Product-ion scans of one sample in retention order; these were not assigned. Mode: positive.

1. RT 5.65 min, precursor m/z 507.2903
above 25% of base peak: m/z 179.070; 197.081; 507.288
5-25%: m/z 107.085; 135.080; 151.075; 161.059; 239.090; 447.272
below 5%: m/z 133.064

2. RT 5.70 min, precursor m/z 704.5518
above 25% of base peak: m/z 190.123; 245.118; 286.144; 304.154; 322.165; 350.160; 434.290; 462.286
5-25%: m/z 217.123; 276.158

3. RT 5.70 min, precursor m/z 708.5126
above 25% of base peak: m/z 439.206; 495.266; 551.328; 607.394; 663.454
5-25%: m/z 341.269; 383.141; 422.000; 476.345; 568.856

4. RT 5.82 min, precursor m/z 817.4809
above 25% of base peak: m/z 645.348; 817.472
5-25%: m/z 119.107; 169.904; 218.201; 353.236; 387.715; 575.268; 785.648; 786.243

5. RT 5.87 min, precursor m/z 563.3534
above 25% of base peak: m/z 197.081; 563.354
5-25%: m/z 133.065; 151.075; 161.060; 179.071; 451.230; 503.332
below 5%: m/z 239.091; 391.208

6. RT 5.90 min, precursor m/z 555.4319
above 25% of base peak: m/z 314.227; 331.163; 391.283; 443.288

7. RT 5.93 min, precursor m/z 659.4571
above 25% of base peak: m/z 599.438; 659.460
5-25%: m/z 223.144; 269.151; 353.207; 465.333; 487.313; 577.460
below 5%: m/z 139.122; 246.250

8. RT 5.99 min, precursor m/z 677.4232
above 25% of base peak: m/z 677.424
5-25%: m/z 205.087; 209.082; 233.081; 237.076; 255.084; 279.086; 297.097; 617.402
below 5%: m/z 261.076

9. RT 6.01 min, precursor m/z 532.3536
above 25% of base peak: m/z 319.109; 375.173; 431.235; 487.298; 532.356
5-25%: m/z 263.046

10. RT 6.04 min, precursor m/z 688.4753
above 25% of base peak: m/z 688.477
5-25%: m/z 234.148; 244.134; 262.143; 290.138; 308.150; 404.207; 516.333; 576.352; 628.457

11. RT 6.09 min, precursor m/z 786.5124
above 25% of base peak: m/z 786.513
5-25%: m/z 254.154; 272.164; 282.149; 300.159; 318.172; 346.167; 364.173; 614.369; 726.492

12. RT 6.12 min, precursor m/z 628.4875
above 25% of base peak: m/z 225.076; 322.165
5-25%: m/z 161.060; 179.071; 207.066; 281.138; 299.150; 304.155; 434.290; 576.719

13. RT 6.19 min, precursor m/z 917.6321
above 25% of base peak: m/z 917.633
5-25%: m/z 243.102; 261.113; 287.092; 305.102; 333.097; 351.108; 633.361; 745.485; 857.618

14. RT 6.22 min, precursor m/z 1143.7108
above 25% of base peak: m/z 219.175; 1143.710
5-25%: m/z 163.112
below 5%: m/z 203.144; 477.995; 613.179; 623.962; 705.674; 865.522; 1038.231

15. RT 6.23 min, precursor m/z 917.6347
above 25% of base peak: m/z 917.635
5-25%: m/z 241.086; 259.097; 287.092; 305.103; 333.098; 351.108; 633.359; 745.489; 857.624

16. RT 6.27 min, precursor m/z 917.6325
above 25% of base peak: m/z 287.092; 917.634
5-25%: m/z 241.087; 259.097; 269.081; 315.086; 333.095; 351.108; 745.485; 857.612

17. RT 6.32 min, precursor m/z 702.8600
above 25% of base peak: m/z 90.977; 158.964; 226.952
5-25%: m/z 362.927; 430.914

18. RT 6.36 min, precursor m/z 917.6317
above 25% of base peak: m/z 287.091; 305.102; 333.097; 857.605; 917.631
5-25%: m/z 241.086; 245.082; 259.096; 277.109; 351.108

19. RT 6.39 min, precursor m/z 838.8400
above 25% of base peak: m/z 90.977; 158.964; 226.952; 362.928
5-25%: m/z 430.914

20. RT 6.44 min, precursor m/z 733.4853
above 25% of base peak: m/z 279.086; 733.487
5-25%: m/z 187.076; 189.091; 205.086; 233.081; 251.092; 261.075; 297.096; 673.465

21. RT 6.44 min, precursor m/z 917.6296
above 25% of base peak: m/z 917.633
5-25%: m/z 241.086; 245.081; 259.097; 269.082; 287.092; 305.103; 333.097; 351.108; 857.604

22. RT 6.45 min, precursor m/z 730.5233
above 25% of base peak: m/z 294.135; 391.283; 730.527
5-25%: m/z 477.319; 566.669; 618.390
below 5%: m/z 208.222; 312.144; 320.127; 558.380

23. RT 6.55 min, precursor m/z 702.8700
above 25% of base peak: m/z 90.977; 158.964; 226.952
5-25%: m/z 362.927
below 5%: m/z 294.939; 430.919

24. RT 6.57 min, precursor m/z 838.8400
above 25% of base peak: m/z 90.977; 158.964; 226.952; 362.927
5-25%: m/z 430.915

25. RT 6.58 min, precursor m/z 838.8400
above 25% of base peak: m/z 90.977; 158.964; 226.952; 362.928
5-25%: m/z 430.915
below 5%: m/z 294.938

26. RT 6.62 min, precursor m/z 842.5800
above 25% of base peak: m/z 254.154; 300.159; 842.576
5-25%: m/z 272.165; 273.150; 282.148; 310.144; 318.171; 328.154; 346.166

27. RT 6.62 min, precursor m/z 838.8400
above 25% of base peak: m/z 90.977; 158.964; 226.952
5-25%: m/z 362.929; 430.915
below 5%: m/z 747.373

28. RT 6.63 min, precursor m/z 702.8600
above 25% of base peak: m/z 90.977; 158.964; 226.952
5-25%: m/z 362.928
below 5%: m/z 294.939

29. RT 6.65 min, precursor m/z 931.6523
above 25% of base peak: m/z 259.098; 305.101; 931.647
5-25%: m/z 231.102; 241.087; 277.109; 287.091; 323.113; 694.103; 759.500

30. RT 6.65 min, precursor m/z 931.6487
above 25% of base peak: m/z 259.097; 305.102; 931.652
5-25%: m/z 213.091; 231.101; 277.109; 287.092; 323.112; 871.622
below 5%: m/z 241.086

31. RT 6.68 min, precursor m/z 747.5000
above 25% of base peak: m/z 205.086; 233.081; 251.092; 747.499
5-25%: m/z 269.103; 687.478
below 5%: m/z 159.081; 161.096; 217.030

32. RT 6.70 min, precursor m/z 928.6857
above 25% of base peak: m/z 928.687
5-25%: m/z 242.154; 270.149; 272.164; 288.159; 316.155; 362.159; 644.414; 756.545; 868.658

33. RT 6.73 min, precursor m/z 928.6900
above 25% of base peak: m/z 928.691
5-25%: m/z 270.150; 288.161; 298.144; 362.162; 756.539; 868.665
below 5%: m/z 242.155; 316.155; 380.174

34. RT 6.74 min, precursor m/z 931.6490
above 25% of base peak: m/z 259.097; 277.108; 287.091; 305.102; 323.113; 931.649
5-25%: m/z 213.091; 231.102; 241.087; 871.641

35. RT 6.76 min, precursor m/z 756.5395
above 25% of base peak: m/z 756.540
5-25%: m/z 256.133; 320.152; 584.390; 696.516
below 5%: m/z 228.139; 274.145; 302.137; 472.266; 644.411

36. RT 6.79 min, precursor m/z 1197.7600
above 25% of base peak: m/z 203.107; 219.175; 259.170; 1197.756
5-25%: m/z 112.849; 249.025; 278.900; 468.692; 515.411

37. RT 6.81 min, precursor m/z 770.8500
above 25% of base peak: m/z 90.977; 158.964; 226.952
5-25%: m/z 362.928
below 5%: m/z 430.911

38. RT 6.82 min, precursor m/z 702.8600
above 25% of base peak: m/z 90.977; 158.964; 226.952
5-25%: m/z 362.928

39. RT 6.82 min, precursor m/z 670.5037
above 25% of base peak: m/z 670.503
5-25%: m/z 446.252; 558.377
below 5%: m/z 316.118; 334.128; 428.243

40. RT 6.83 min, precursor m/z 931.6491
above 25% of base peak: m/z 259.097; 277.108; 287.091; 305.102; 323.113; 931.651
5-25%: m/z 213.091; 231.102; 241.087; 871.620

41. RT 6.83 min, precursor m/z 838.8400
above 25% of base peak: m/z 158.964; 226.952; 362.928
5-25%: m/z 90.977; 430.913
below 5%: m/z 294.938

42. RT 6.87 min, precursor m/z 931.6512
above 25% of base peak: m/z 259.097; 287.091; 323.113; 931.645
5-25%: m/z 213.092; 231.101; 241.086; 277.107; 305.100; 597.092

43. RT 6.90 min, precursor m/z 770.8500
above 25% of base peak: m/z 90.977; 158.964; 226.952
5-25%: m/z 362.927; 430.914

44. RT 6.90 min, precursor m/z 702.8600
above 25% of base peak: m/z 90.977; 158.964; 226.952
5-25%: m/z 362.927

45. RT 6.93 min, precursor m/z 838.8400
above 25% of base peak: m/z 90.977; 158.964; 226.952
5-25%: m/z 362.926; 430.915

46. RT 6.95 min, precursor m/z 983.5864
above 25% of base peak: m/z 915.604
5-25%: m/z 629.084; 645.342; 673.377; 937.750
below 5%: m/z 85.029; 95.924; 145.015; 195.202; 327.937

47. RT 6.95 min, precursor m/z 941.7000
above 25% of base peak: m/z 941.708
5-25%: m/z 335.220; 629.479; 777.086
below 5%: m/z 136.051; 540.138

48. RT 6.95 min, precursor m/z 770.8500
above 25% of base peak: m/z 90.977; 158.964; 226.952
5-25%: m/z 362.926
below 5%: m/z 430.912

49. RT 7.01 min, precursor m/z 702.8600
above 25% of base peak: m/z 90.977; 158.964; 226.952
5-25%: m/z 362.929
below 5%: m/z 294.938

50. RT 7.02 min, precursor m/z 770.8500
above 25% of base peak: m/z 90.977; 158.964; 226.952
5-25%: m/z 362.926; 430.915

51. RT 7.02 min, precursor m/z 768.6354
above 25% of base peak: m/z 149.060; 221.045; 239.055; 257.065
5-25%: m/z 136.998; 177.054; 193.049; 230.058; 282.906; 727.479

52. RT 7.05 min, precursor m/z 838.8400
above 25% of base peak: m/z 90.977; 158.964; 226.952
5-25%: m/z 362.926; 430.916

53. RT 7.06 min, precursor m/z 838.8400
above 25% of base peak: m/z 90.977; 158.964; 226.952; 362.926
5-25%: m/z 430.915
below 5%: m/z 294.940

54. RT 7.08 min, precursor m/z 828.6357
above 25% of base peak: m/z 391.283; 828.634
5-25%: m/z 226.952; 279.157; 575.428

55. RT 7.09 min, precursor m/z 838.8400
above 25% of base peak: m/z 90.977; 158.964; 226.952; 362.928
5-25%: m/z 430.913

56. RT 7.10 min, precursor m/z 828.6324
above 25% of base peak: m/z 391.282; 575.425; 828.635
below 5%: m/z 279.159; 749.123

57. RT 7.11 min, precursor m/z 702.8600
above 25% of base peak: m/z 90.977; 158.964; 226.952
5-25%: m/z 362.927

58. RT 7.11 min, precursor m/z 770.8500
above 25% of base peak: m/z 90.977; 158.964; 226.952
5-25%: m/z 362.926; 430.912

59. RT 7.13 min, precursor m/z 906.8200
above 25% of base peak: m/z 90.977; 158.964; 226.952; 362.928
5-25%: m/z 430.913

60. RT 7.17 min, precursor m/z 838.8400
above 25% of base peak: m/z 90.977; 158.964; 226.952
5-25%: m/z 362.928; 430.913

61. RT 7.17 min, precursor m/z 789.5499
above 25% of base peak: m/z 789.550
5-25%: m/z 207.101; 235.097; 279.087; 297.097
below 5%: m/z 189.091; 217.086; 505.276; 617.404; 729.521

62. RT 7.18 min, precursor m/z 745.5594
above 25% of base peak: m/z 745.558
5-25%: m/z 195.003; 521.310; 633.438
below 5%: m/z 117.071; 247.044; 287.113; 316.743; 409.185; 613.395

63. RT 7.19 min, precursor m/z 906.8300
above 25% of base peak: m/z 90.977; 158.964; 226.952
5-25%: m/z 362.926; 430.914

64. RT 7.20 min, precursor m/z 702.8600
above 25% of base peak: m/z 90.977; 158.964; 226.952
5-25%: m/z 362.927; 430.915

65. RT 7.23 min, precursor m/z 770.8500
above 25% of base peak: m/z 90.977; 158.964; 226.952
5-25%: m/z 241.072; 362.926; 430.915

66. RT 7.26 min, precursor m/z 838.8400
above 25% of base peak: m/z 90.977; 158.964; 226.952; 362.927
5-25%: m/z 430.914

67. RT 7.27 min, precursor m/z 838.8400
above 25% of base peak: m/z 90.977; 158.964; 226.952
5-25%: m/z 294.939; 362.928; 430.916

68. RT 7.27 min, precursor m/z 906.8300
above 25% of base peak: m/z 158.964; 226.952
5-25%: m/z 90.977; 362.929; 430.914

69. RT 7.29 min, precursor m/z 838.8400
above 25% of base peak: m/z 90.977; 158.964; 226.952; 362.927
5-25%: m/z 430.915

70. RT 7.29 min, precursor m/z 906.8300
above 25% of base peak: m/z 90.977; 158.964; 226.952; 362.927
5-25%: m/z 430.914

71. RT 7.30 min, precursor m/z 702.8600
above 25% of base peak: m/z 90.977; 158.964; 226.952
5-25%: m/z 294.938; 362.926; 430.915

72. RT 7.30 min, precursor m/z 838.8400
above 25% of base peak: m/z 90.977; 158.964; 226.952; 362.927
5-25%: m/z 294.939; 430.915

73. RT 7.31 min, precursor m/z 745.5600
above 25% of base peak: m/z 745.559
5-25%: m/z 195.003; 409.184; 521.309; 633.436
below 5%: m/z 77.989; 334.263; 459.307

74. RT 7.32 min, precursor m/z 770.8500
above 25% of base peak: m/z 90.977; 158.964; 226.952
5-25%: m/z 294.939; 362.927; 430.912

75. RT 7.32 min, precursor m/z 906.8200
above 25% of base peak: m/z 90.977; 158.965; 226.952
5-25%: m/z 362.927; 430.913

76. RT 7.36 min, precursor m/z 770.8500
above 25% of base peak: m/z 90.977; 158.964; 226.952; 362.928
5-25%: m/z 294.939; 430.913

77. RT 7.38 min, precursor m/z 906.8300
above 25% of base peak: m/z 90.977; 158.964; 226.952; 362.928
5-25%: m/z 430.915

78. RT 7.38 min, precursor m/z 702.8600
above 25% of base peak: m/z 90.977; 158.964; 226.952
5-25%: m/z 362.928; 430.913

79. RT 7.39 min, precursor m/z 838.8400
above 25% of base peak: m/z 90.977; 158.964; 226.952
5-25%: m/z 362.926; 430.915

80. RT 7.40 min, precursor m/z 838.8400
above 25% of base peak: m/z 90.977; 158.964; 226.952
5-25%: m/z 294.938; 362.929; 430.915

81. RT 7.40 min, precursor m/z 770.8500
above 25% of base peak: m/z 90.977; 158.964; 226.952
5-25%: m/z 241.071; 294.938; 362.928; 430.916

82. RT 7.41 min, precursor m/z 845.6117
above 25% of base peak: m/z 233.081; 251.092; 261.076; 279.086; 297.097; 845.612
5-25%: m/z 189.091; 205.086; 207.101; 785.594

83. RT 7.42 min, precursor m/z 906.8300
above 25% of base peak: m/z 158.964; 226.952; 362.927
5-25%: m/z 90.977; 430.913

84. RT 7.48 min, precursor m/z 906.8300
above 25% of base peak: m/z 90.977; 158.964; 226.952
5-25%: m/z 362.928; 430.916

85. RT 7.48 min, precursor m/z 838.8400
above 25% of base peak: m/z 90.977; 158.964; 226.952
5-25%: m/z 362.927; 430.914
below 5%: m/z 294.938

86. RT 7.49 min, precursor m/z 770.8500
above 25% of base peak: m/z 90.977; 158.964; 226.952; 362.927
5-25%: m/z 430.914

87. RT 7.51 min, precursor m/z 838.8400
above 25% of base peak: m/z 90.977; 158.964; 226.952; 362.927
5-25%: m/z 430.916
below 5%: m/z 294.939

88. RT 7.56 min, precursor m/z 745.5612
above 25% of base peak: m/z 745.559
5-25%: m/z 195.003; 521.309; 633.435
below 5%: m/z 81.983; 99.947; 176.102; 268.983

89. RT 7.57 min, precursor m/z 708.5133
above 25% of base peak: m/z 383.139; 439.204; 495.267; 551.330; 607.393; 663.458
5-25%: m/z 327.077
below 5%: m/z 195.898; 208.809; 577.553

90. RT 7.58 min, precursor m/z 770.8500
above 25% of base peak: m/z 90.977; 158.964; 226.952
5-25%: m/z 362.926; 430.913

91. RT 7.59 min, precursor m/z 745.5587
above 25% of base peak: m/z 745.556
5-25%: m/z 195.003; 521.312; 633.434
below 5%: m/z 84.899; 95.124; 228.845; 409.188; 686.523; 739.004

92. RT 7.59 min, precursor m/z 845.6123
above 25% of base peak: m/z 205.086; 233.081; 251.092; 261.076; 279.087; 297.097; 845.612
5-25%: m/z 187.075; 673.462; 785.590

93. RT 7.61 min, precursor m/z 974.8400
above 25% of base peak: m/z 158.964; 226.952; 362.926
5-25%: m/z 90.977; 430.916

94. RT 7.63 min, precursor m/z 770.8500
above 25% of base peak: m/z 90.977; 158.964; 226.952; 362.927
5-25%: m/z 430.914

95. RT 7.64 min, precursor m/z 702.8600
above 25% of base peak: m/z 90.977; 158.964; 226.952
5-25%: m/z 362.926; 430.913

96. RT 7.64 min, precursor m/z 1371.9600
above 25% of base peak: m/z 439.204; 495.265; 496.268; 551.330; 552.335; 607.393; 608.396; 663.453; 664.458
5-25%: m/z 383.140

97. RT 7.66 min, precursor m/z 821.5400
above 25% of base peak: m/z 685.435; 753.556
5-25%: m/z 133.024; 152.932; 201.006; 298.060; 328.055; 330.277; 460.925; 483.291

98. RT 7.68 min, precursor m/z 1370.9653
above 25% of base peak: m/z 439.205; 495.267; 551.329; 607.394; 663.455
5-25%: m/z 383.139

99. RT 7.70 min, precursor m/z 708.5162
above 25% of base peak: m/z 383.141; 439.204; 495.266; 551.329; 607.392; 663.455
5-25%: m/z 167.980; 327.077; 341.270; 401.208

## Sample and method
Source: Bacillus subtilis
Mass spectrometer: Q Exactive
Medium: LB
Material: whole cells
Study: Bacilus subtilis fungus interaction II
